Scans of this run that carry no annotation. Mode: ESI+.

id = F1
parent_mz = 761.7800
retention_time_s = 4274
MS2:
184.072 100, 185.076 12

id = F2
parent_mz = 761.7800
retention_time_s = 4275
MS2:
156.206 4, 184.056 100, 185.018 21, 281.213 5, 431.884 3, 436.754 3, 492.825 6, 606.931 4, 617.916 5, 630.733 5
648.857 15, 685.832 4, 687.889 5, 688.806 4, 689.954 4, 701.162 3, 702.086 4, 703.940 6, 705.808 6, 725.928 10
726.829 7, 728.045 4, 730.011 7, 732.966 5, 734.038 5, 743.117 14, 743.915 89, 744.893 23

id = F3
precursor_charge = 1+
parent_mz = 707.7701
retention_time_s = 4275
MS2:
171.198 7, 184.135 15, 245.273 11, 301.359 6, 357.361 5, 413.445 5, 451.540 8, 565.824 7, 577.973 8, 591.641 5
595.755 6, 608.689 14, 618.787 9, 619.881 18, 620.898 6, 622.936 5, 624.058 8, 631.680 6, 647.876 14, 649.756 9
651.816 6, 654.969 7, 671.787 9, 672.889 33, 688.944 42, 689.869 94, 690.877 100, 691.602 5

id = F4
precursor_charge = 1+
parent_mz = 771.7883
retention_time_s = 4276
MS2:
351.435 6, 379.444 5, 393.391 8, 407.392 6, 435.503 7, 449.518 7, 463.528 6, 477.553 7, 491.540 6, 533.618 5
547.733 5, 561.777 7, 575.765 7, 589.680 6, 603.747 6, 617.857 5, 631.750 6, 645.765 7, 669.884 5, 673.724 5
687.935 6, 701.760 6, 711.890 4, 713.901 8, 715.870 7, 735.964 10, 753.081 9, 753.925 100

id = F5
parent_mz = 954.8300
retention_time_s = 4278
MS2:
340.351 1, 495.509 2, 601.630 3, 602.639 8, 603.657 8, 604.630 8, 605.625 5, 607.695 2, 627.643 4, 628.646 9
629.647 9, 630.681 8, 631.672 6, 632.713 1, 649.603 2, 653.675 5, 654.668 19, 655.676 22, 656.703 9, 657.705 8
682.700 1, 683.719 2, 919.031 3, 919.963 7, 936.282 7, 937.027 34, 937.943 100, 938.723 3

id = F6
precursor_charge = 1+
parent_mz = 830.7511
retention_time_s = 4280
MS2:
506.810 3, 546.402 3, 547.533 11, 548.726 3, 549.658 6, 560.843 3, 561.694 5, 562.749 3, 573.622 23, 574.708 7
576.774 7, 578.611 4, 594.815 4, 610.950 6, 634.835 12, 686.877 3, 689.858 7, 771.029 8, 771.890 5, 773.041 9
773.845 10, 774.892 41, 785.012 4, 795.096 11, 799.045 3, 812.219 13, 813.031 100, 813.917 15

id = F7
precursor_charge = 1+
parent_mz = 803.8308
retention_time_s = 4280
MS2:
267.330 71, 295.331 4, 482.698 3, 505.708 2, 510.743 4, 520.795 5, 534.957 3, 538.737 100, 540.690 2, 547.666 2
548.825 3, 550.744 3, 566.810 9, 594.852 2, 610.985 3, 663.203 2, 663.823 2, 680.880 2, 744.843 3, 746.055 3
746.903 3, 748.889 4, 768.961 4, 769.917 7, 770.992 2, 775.083 2, 787.010 57, 787.988 9

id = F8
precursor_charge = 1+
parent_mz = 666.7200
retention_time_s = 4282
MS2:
311.292 11, 338.415 10, 352.412 13, 354.395 9, 356.418 68, 357.432 80, 358.432 16, 412.664 8, 562.803 5, 576.910 6
578.834 5, 606.734 9, 608.690 6, 609.637 5, 610.600 48, 620.873 8, 631.687 15, 647.876 58, 648.769 100, 649.745 33

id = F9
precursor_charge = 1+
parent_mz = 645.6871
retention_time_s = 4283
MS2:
151.119 5, 165.148 12, 193.238 4, 207.239 5, 225.248 4, 239.291 4, 253.249 4, 267.296 4, 281.335 4, 323.345 7
337.409 8, 348.387 13, 351.410 7, 463.545 8, 491.677 6, 519.679 10, 533.761 6, 543.814 3, 547.685 7, 561.785 8
571.771 5, 575.736 9, 587.490 7, 589.713 9, 609.790 6, 618.882 5, 627.749 100, 628.688 8

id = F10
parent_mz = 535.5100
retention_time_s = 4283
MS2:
237.242 28, 282.338 72, 283.292 23, 307.355 55, 517.623 100

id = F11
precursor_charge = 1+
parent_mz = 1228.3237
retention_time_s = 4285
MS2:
594.798 14, 606.833 8, 608.805 88, 610.528 8, 620.848 100, 623.327 14, 624.678 57, 625.587 44, 639.736 7, 641.713 15
652.660 33, 653.737 26, 654.714 5, 667.645 16, 669.728 6, 695.697 5, 703.675 5, 866.024 7, 941.863 6, 1080.274 6
1110.155 9, 1124.553 5, 1168.304 27, 1180.066 9, 1182.002 8, 1192.046 6, 1210.239 20, 1211.178 10

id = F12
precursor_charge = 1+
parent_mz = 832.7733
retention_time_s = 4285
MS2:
267.305 20, 295.356 4, 355.240 6, 533.697 5, 535.717 5, 547.542 6, 549.637 6, 561.653 19, 563.624 4, 566.770 14
574.725 5, 575.690 10, 576.744 6, 587.776 6, 589.695 5, 594.859 7, 604.870 4, 772.383 5, 773.147 7, 774.919 6
776.273 4, 777.010 9, 787.118 6, 791.049 6, 797.166 8, 814.036 7, 815.027 100, 815.948 45

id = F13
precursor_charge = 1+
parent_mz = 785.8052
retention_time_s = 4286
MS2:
281.272 4, 295.216 3, 309.250 5, 323.359 5, 337.349 5, 351.332 4, 365.358 7, 379.447 4, 407.428 4, 421.438 4
435.514 5, 449.508 4, 477.584 4, 505.575 3, 519.600 4, 533.503 8, 561.706 4, 589.759 3, 617.744 4, 645.782 3
659.611 4, 715.918 5, 727.905 7, 729.920 4, 739.937 5, 749.984 9, 767.870 100, 768.852 7

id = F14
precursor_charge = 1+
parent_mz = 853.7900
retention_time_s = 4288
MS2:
524.577 2, 525.527 2, 526.614 2, 549.631 1, 550.655 4, 551.599 16, 552.614 42, 553.610 69, 554.625 50, 571.552 1
577.680 10, 578.630 53, 579.644 100, 580.622 90, 581.669 4, 582.738 2, 597.597 2, 599.642 1, 606.651 3, 607.671 6
608.708 4, 796.093 1, 835.285 1, 836.115 6, 836.915 20

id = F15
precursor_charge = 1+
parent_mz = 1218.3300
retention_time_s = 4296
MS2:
296.330 2, 352.393 2, 591.659 2, 592.660 1, 608.668 52, 609.672 100, 610.675 52

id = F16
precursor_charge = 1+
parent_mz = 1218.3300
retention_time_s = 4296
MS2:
591.814 1, 608.812 53, 609.789 100, 610.772 56, 611.723 1

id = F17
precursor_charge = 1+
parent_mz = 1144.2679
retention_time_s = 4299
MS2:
437.463 11, 523.535 12, 559.458 15, 565.766 22, 583.643 26, 608.836 13, 613.727 12, 759.885 16, 859.946 14, 876.461 12
891.719 69, 892.683 66, 924.253 12, 971.985 14, 1004.390 11, 1043.241 21, 1047.468 11, 1052.170 18, 1070.373 28, 1084.356 26
1086.288 22, 1098.339 15, 1100.447 18, 1112.592 10, 1113.487 10, 1126.302 100, 1127.251 13, 1128.571 27

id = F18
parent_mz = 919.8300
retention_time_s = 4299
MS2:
552.673 2, 569.553 2, 577.660 3, 597.618 2, 603.726 2, 604.770 4, 611.641 2, 619.696 3, 620.680 5, 625.628 2
639.577 2, 653.711 2, 662.821 2, 663.924 3, 667.620 4, 681.922 2, 695.806 3, 709.634 2, 737.969 2, 793.863 2
807.921 13, 849.838 2, 863.891 100, 864.710 3, 885.036 2, 901.176 5, 902.129 7, 902.989 9

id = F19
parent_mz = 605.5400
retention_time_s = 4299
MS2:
135.049 11, 137.132 4, 149.151 9, 151.130 7, 163.141 6, 165.153 6, 191.163 4, 239.264 4, 247.270 23, 248.258 16
249.263 6, 265.286 100, 266.265 74, 267.274 20, 293.303 9, 321.336 22, 322.320 20, 323.387 6, 340.355 18, 341.360 11
349.401 5, 530.606 21, 531.685 12, 548.767 6, 549.669 4, 576.860 10, 577.858 6, 586.750 5

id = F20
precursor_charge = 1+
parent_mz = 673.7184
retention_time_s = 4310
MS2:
151.094 8, 179.205 4, 193.209 5, 323.367 5, 337.364 4, 348.355 4, 365.396 7, 379.413 7, 391.431 3, 407.478 8
449.547 9, 477.555 7, 519.688 10, 533.633 10, 547.654 12, 561.716 9, 571.703 4, 575.765 8, 589.830 11, 603.736 8
613.682 3, 615.674 3, 617.756 8, 637.788 3, 646.895 4, 654.819 5, 655.816 100, 656.722 6

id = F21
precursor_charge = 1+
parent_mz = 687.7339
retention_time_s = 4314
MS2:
165.153 6, 179.179 5, 207.190 5, 295.341 5, 309.378 5, 323.369 7, 351.430 8, 365.438 8, 379.462 8, 431.267 4
432.467 10, 449.533 10, 505.662 16, 519.691 14, 533.620 14, 547.677 13, 561.675 15, 575.689 14, 585.767 4, 589.721 13
603.812 14, 617.751 15, 629.743 5, 631.796 17, 651.838 4, 668.767 6, 669.875 100, 670.599 10

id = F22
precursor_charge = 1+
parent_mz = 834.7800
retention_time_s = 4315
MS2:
510.606 10, 535.490 37, 537.579 8, 549.678 31, 550.620 16, 551.644 12, 561.704 26, 563.633 43, 564.613 7, 566.723 23
567.844 8, 575.642 9, 577.020 14, 577.716 14, 578.667 18, 589.705 17, 594.856 17, 730.775 6, 747.657 7, 771.930 9
775.686 9, 776.912 11, 779.032 6, 798.942 10, 799.921 9, 815.944 20, 817.002 100, 817.923 54

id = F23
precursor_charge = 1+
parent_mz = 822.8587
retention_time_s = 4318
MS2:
495.671 1, 521.592 4, 522.976 3, 523.605 66, 524.529 1, 525.545 2, 548.652 2, 549.617 100, 550.569 4, 551.614 56
552.549 2, 577.655 66, 578.851 1, 579.789 3, 605.623 2, 758.053 2, 766.963 2, 770.023 1, 788.061 2, 804.881 5
805.872 15

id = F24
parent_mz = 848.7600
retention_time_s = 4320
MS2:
523.563 3, 547.636 4, 549.571 100, 550.414 2, 551.611 14, 575.607 57, 576.662 2, 577.619 67, 578.544 2, 579.630 4
603.625 25, 605.811 2, 813.969 2, 831.127 5, 831.896 17

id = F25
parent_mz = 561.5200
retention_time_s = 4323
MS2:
121.074 5, 123.057 7, 125.053 6, 135.052 8, 137.046 6, 149.147 5, 151.095 7, 163.214 5, 165.130 7, 177.131 5
179.182 5, 205.143 7, 207.138 4, 219.249 5, 237.218 7, 279.326 5, 289.305 14, 291.236 6, 295.262 8, 305.343 8
307.285 40, 319.285 6, 333.357 8, 435.492 4, 463.569 4, 543.027 11, 543.665 100, 544.521 4

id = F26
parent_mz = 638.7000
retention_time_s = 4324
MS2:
619.996 100, 620.900 8

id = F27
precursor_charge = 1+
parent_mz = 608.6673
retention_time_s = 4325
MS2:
296.367 19, 590.805 100, 591.796 41

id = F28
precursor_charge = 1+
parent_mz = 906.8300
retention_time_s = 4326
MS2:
549.707 1, 550.646 1, 551.635 2, 577.666 14, 578.662 40, 579.658 37, 581.690 1, 603.684 11, 604.682 33, 605.678 71
606.700 96, 607.654 100, 608.301 7, 623.653 2, 625.744 1, 631.717 6, 632.720 25, 633.717 32, 634.714 2, 660.839 2
661.729 3, 850.053 1, 850.985 2, 872.015 2, 888.134 1, 889.198 10, 890.014 36

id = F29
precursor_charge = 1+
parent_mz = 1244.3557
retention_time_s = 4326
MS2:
296.330 9, 300.326 1, 324.361 9, 328.355 1, 352.392 19, 356.389 2, 590.658 7, 608.668 98, 618.689 8, 636.700 100

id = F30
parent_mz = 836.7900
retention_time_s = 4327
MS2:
523.628 7, 535.625 13, 537.637 85, 538.646 6, 549.652 23, 551.584 37, 561.629 5, 563.613 100, 564.705 8, 565.586 47
577.560 67, 579.763 8, 580.801 6, 591.643 35, 752.979 5, 753.883 6, 777.161 10, 777.923 15, 778.893 10, 779.964 6
780.836 23, 785.940 6, 800.911 5, 801.998 8, 808.794 6, 818.026 14, 819.043 84, 819.945 42

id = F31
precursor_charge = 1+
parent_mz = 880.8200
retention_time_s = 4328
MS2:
524.667 2, 525.703 1, 551.677 4, 552.648 14, 553.644 12, 577.677 21, 578.661 81, 579.675 100, 580.662 68, 581.663 70
605.657 17, 606.691 69, 607.687 85, 608.660 3, 609.711 1, 634.791 2, 635.739 3, 846.086 1, 862.072 1, 863.120 4
863.962 21

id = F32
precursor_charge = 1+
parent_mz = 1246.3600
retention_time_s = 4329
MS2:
296.329 2, 324.361 1, 325.365 1, 352.393 2, 353.397 3, 591.660 1, 608.668 52, 609.672 97, 610.675 46, 619.689 2
636.699 45, 637.703 100, 638.706 50

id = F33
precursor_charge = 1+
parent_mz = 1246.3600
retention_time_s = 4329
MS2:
590.898 1, 591.773 1, 608.811 45, 609.831 91, 610.811 42, 611.590 2, 636.855 52, 637.850 100, 638.824 53, 639.691 2

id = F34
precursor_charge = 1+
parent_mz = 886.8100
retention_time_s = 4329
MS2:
561.758 6, 563.673 7, 564.832 6, 574.833 5, 575.706 6, 587.665 22, 589.667 15, 600.684 12, 601.704 33, 602.670 25
603.649 42, 604.732 30, 615.861 6, 617.804 5, 627.766 8, 628.692 29, 629.670 53, 630.720 11, 827.005 5, 829.193 8
830.043 42, 830.973 49, 841.131 14, 851.175 5, 852.077 7, 868.078 22, 869.023 100, 869.963 90

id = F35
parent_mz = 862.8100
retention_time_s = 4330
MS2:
551.526 11, 552.577 12, 561.652 10, 562.792 11, 563.654 100, 564.674 12, 565.716 15, 575.628 17, 577.039 10, 577.663 89
578.753 68, 579.667 39, 580.724 76, 588.776 10, 589.722 53, 590.646 10, 591.657 29, 594.859 12, 595.743 12, 603.689 27
605.714 38, 606.682 88, 800.054 21, 826.935 7, 828.008 16, 844.435 38, 845.123 50, 845.949 82

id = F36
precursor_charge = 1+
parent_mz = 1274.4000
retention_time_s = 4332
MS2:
324.361 2, 325.365 2, 352.392 2, 353.396 2, 618.684 1, 619.693 2, 620.696 1, 636.700 50, 637.703 100, 638.707 52

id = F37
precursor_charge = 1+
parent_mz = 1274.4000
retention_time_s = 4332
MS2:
619.811 2, 636.883 52, 637.827 100, 638.780 45, 639.545 2

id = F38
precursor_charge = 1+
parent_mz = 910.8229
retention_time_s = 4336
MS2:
571.572 2, 577.662 1, 599.635 14, 600.609 9, 601.591 2, 602.684 1, 603.654 5, 604.683 3, 605.726 8, 606.660 5
625.631 48, 626.642 31, 627.642 100, 628.618 45, 629.508 6, 631.699 1, 632.684 1, 653.657 22, 654.629 9, 655.646 3
656.750 1, 681.750 2, 892.081 3, 893.066 7, 893.917 4

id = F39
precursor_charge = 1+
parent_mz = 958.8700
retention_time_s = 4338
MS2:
575.727 4, 576.689 4, 577.701 4, 601.679 4, 602.713 9, 603.672 13, 604.660 22, 605.682 17, 629.693 9, 630.724 24
631.722 27, 632.725 24, 633.735 20, 656.744 6, 657.736 23, 658.768 69, 659.745 67, 660.759 12, 661.762 12, 684.774 2
685.799 5, 686.873 8, 687.855 7, 923.014 3, 924.058 13, 940.370 6, 941.149 37, 942.064 100

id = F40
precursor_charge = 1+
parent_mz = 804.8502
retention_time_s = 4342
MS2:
300.341 3, 479.506 2, 520.662 8, 522.570 3, 534.698 4, 538.743 6, 548.818 3, 552.889 3, 618.704 3, 663.602 4
691.866 20, 702.770 3, 730.849 3, 735.050 3, 744.139 3, 744.912 3, 746.945 5, 748.613 5, 751.951 6, 758.947 3
768.970 5, 769.966 23, 770.666 3, 772.922 4, 775.040 3, 786.942 98, 787.902 100, 788.602 4

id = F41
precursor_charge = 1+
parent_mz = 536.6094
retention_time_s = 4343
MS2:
149.044 1, 281.050 1, 282.315 1, 298.310 1, 299.061 2, 300.325 1, 412.449 1, 415.035 1, 536.611 100

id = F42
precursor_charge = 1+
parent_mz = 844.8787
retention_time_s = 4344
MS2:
184.136 5, 562.481 5, 573.678 5, 575.648 5, 576.665 5, 577.613 5, 578.758 4, 588.719 7, 590.727 5, 593.504 4
602.705 5, 604.798 3, 608.770 100, 609.481 6, 659.683 14, 701.849 5, 770.964 4, 784.979 5, 787.076 6, 788.945 40
798.976 4, 802.880 4, 809.026 6, 810.015 15, 813.129 4, 815.010 4, 826.937 83, 827.946 60

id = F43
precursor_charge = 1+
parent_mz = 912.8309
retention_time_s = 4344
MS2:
561.639 14, 563.794 13, 587.823 4, 589.675 11, 600.681 4, 605.696 3, 613.713 7, 615.780 6, 626.665 16, 627.684 27
628.751 27, 629.694 43, 630.666 10, 653.724 6, 654.677 5, 655.687 12, 656.711 5, 853.051 6, 854.058 8, 855.218 9
856.097 5, 857.083 6, 865.973 3, 870.100 4, 877.149 4, 894.138 28, 895.130 60, 895.998 100

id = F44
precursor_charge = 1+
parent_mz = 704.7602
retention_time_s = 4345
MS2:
184.061 22, 340.411 64, 341.233 5, 364.340 6, 365.302 7, 366.328 4, 394.403 3, 435.531 3, 436.656 3, 563.494 8
579.147 5, 604.647 3, 634.865 11, 644.911 3, 645.820 5, 646.801 5, 647.696 5, 648.855 6, 660.003 4, 668.966 5
669.845 11, 670.842 3, 675.000 4, 675.965 10, 676.877 4, 685.881 17, 686.847 77, 687.856 100

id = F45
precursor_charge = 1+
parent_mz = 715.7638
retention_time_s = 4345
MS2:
151.150 4, 193.155 6, 309.310 5, 365.370 5, 379.469 7, 421.505 7, 435.516 8, 446.523 4, 463.569 8, 491.573 5
505.576 7, 519.737 10, 533.669 8, 547.749 8, 561.738 10, 571.682 4, 575.716 8, 589.808 7, 603.802 9, 613.785 5
617.883 6, 631.785 9, 645.797 7, 659.838 6, 679.971 3, 696.923 10, 697.874 100, 698.812 8

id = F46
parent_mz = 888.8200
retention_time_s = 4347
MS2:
266.276 4, 563.658 6, 564.604 6, 565.648 7, 575.719 6, 576.681 5, 589.597 42, 591.804 5, 603.573 42, 604.633 94
605.657 100, 606.628 14, 615.778 6, 617.772 6, 630.701 6, 631.725 9, 632.692 9, 829.565 5, 831.052 11, 831.989 16
833.020 17, 852.938 4, 853.989 10, 857.200 5, 870.094 13, 871.042 68, 871.973 61, 872.610 5

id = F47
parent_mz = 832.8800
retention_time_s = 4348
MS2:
267.285 2, 355.049 2, 492.687 2, 508.599 6, 533.644 3, 535.824 1, 538.759 2, 548.779 5, 550.650 2, 561.779 2
564.739 3, 566.812 4, 576.839 3, 579.052 2, 580.580 2, 594.851 2, 638.896 2, 759.013 7, 772.841 3, 774.900 4
780.027 11, 787.015 2, 788.961 2, 797.036 6, 798.004 100, 799.047 5, 814.949 53, 816.065 27

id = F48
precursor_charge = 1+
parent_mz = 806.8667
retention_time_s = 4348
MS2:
173.105 2, 201.099 8, 259.238 2, 356.442 3, 510.467 2, 535.638 2, 540.691 2, 550.591 3, 551.699 2, 635.954 2
647.655 2, 693.823 3, 719.936 2, 730.189 2, 731.077 2, 731.923 4, 743.923 4, 746.549 3, 747.688 6, 750.818 2
753.976 5, 760.315 3, 760.964 2, 771.025 5, 771.958 25, 774.762 2, 788.875 36, 789.938 100

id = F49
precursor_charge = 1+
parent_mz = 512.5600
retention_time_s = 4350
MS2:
92.968 4, 107.863 4, 110.121 4, 118.887 3, 161.019 4, 201.985 4, 210.901 4, 222.838 4, 233.788 4, 266.138 4
287.968 4, 356.387 21, 357.390 86, 358.394 100

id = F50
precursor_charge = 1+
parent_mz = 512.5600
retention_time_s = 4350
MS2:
357.420 92, 358.427 100, 494.471 1

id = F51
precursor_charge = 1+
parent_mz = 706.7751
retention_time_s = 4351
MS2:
95.085 1, 97.101 1, 109.100 1, 111.117 1, 123.116 1, 184.073 17, 282.315 1, 300.326 1, 323.330 1, 328.356 1
338.376 6, 351.360 2, 352.392 8, 354.369 1, 356.388 41, 426.421 1, 552.569 1, 635.722 1, 636.715 1, 688.769 3
706.779 100

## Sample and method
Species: Homo sapiens
Mass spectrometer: LTQ Orbitrap Velos
Method: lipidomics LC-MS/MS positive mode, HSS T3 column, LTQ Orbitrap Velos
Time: 36 h
Treatment: mock infection
Material: primary human airway epithelial cells
Data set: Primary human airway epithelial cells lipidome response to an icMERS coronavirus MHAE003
